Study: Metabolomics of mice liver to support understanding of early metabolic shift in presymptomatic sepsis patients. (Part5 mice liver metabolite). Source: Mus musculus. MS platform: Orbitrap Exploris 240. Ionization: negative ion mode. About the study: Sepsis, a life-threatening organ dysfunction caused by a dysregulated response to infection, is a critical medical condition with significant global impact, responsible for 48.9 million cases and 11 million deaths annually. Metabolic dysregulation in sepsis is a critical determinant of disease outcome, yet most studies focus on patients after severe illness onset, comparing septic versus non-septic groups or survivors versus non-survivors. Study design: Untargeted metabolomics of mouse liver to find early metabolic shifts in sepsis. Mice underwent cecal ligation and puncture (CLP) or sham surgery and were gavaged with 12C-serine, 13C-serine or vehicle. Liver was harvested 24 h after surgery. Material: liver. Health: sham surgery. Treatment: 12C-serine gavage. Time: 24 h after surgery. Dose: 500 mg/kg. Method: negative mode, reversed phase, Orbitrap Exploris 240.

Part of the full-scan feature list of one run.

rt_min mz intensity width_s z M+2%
0.03 336.821 8.8e4 5 - -
0.07 203.087 5.1e4 10 - -
0.12 205.840 2.6e5 8 - -
0.12 201.889 1.6e5 10 - -
0.12 133.907 8.9e4 6 - -
0.13 161.850 1.1e5 8 - -
0.13 209.834 9.5e4 8 - -
0.13 129.867 9.2e4 8 - -
0.13 123.878 6.6e4 10 - -
0.14 167.928 3.3e5 10 - -
0.14 207.837 2.6e5 8 - -
0.14 163.847 1.2e5 8 - -
0.14 169.925 1.2e5 10 - -
0.14 203.886 1.1e5 10 - -
0.14 189.870 8.7e4 7 - -
0.14 148.879 6.3e4 10 - -
0.14 213.873 6.0e4 10 - -
0.16 238.875 5.8e4 10 - -
0.17 150.983 1.1e5 25 - -
0.17 131.951 5.8e4 14 - -
0.18 152.979 2.3e5 19 - -
0.18 656.715 2.2e5 16 - -
0.18 184.957 7.0e4 18 - -
0.19 136.910 2.8e5 15 - -
0.19 308.864 2.3e5 7 - -
0.19 554.720 1.1e5 7 - -
0.19 334.864 1.1e5 8 - -
0.19 484.789 7.9e4 8 - -
0.19 163.929 7.6e4 9 - -
0.19 330.887 7.5e4 10 - -
0.19 207.919 6.6e4 11 - -
0.19 654.720 6.3e4 11 1 -
0.19 92.920 6.1e4 4 - -
0.19 188.942 5.5e4 55 - -
0.19 322.879 5.2e4 5 - -
0.19 153.900 5.1e4 22 - -
0.19 556.719 4.9e4 9 - -
0.20 98.907 3.7e5 5 - -
0.20 307.856 2.4e5 29 - -
0.20 348.859 2.3e5 50 - -
